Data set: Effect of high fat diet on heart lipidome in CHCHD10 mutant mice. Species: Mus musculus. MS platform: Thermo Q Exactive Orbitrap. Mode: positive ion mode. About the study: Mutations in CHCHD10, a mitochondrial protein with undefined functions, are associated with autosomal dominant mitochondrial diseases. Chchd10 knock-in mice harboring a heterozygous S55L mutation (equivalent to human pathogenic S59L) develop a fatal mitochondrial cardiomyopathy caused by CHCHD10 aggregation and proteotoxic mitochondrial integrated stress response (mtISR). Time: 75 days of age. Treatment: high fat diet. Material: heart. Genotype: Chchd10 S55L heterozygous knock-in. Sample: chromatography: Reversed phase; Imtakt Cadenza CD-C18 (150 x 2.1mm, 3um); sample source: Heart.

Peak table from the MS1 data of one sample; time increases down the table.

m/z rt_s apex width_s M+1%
660.665 1388 8.0e5 4 -
271.242 1388 7.5e5 8 -
967.757 1388 6.8e5 9 -
750.660 1389 2.5e6 12 47
960.858 1389 1.2e6 9 66
947.845 1389 9.2e5 28 -
986.873 1389 8.4e5 17 -
653.549 1389 5.2e5 13 -
619.601 1389 5.0e5 7 -
724.644 1390 2.9e6 9 49
1000.891 1390 1.1e6 11 93
1186.994 1390 1.1e6 11 -
975.877 1390 1.1e6 12 77
616.537 1390 6.8e5 19 -
874.754 1390 4.9e5 7 -
662.572 1390 4.8e5 8 -
732.722 1390 4.7e5 9 -
1071.346 1390 3.8e5 8 -
633.638 1390 3.6e5 12 -
1056.834 1391 5.6e6 12 72
814.691 1391 5.5e6 7 71
648.738 1391 3.1e6 9 42
803.695 1391 1.1e6 13 -
383.330 1391 9.1e5 7 -
938.779 1391 7.8e5 6 -
698.628 1391 6.2e5 8 -
810.716 1391 4.6e5 14 82
636.665 1391 4.4e5 6 -
341.305 1391 4.3e5 13 -
994.821 1391 4.1e5 5 -
614.572 1391 4.1e5 17 -
846.292 1391 4.0e5 8 -
784.583 1391 4.0e5 21 -
629.549 1393 4.8e6 24 52
864.706 1393 3.3e6 14 59
776.675 1393 2.4e6 14 50
890.724 1393 2.3e6 14 61
966.753 1393 1.1e6 9 -
940.739 1393 1.0e6 7 57
877.783 1393 8.4e5 7 76
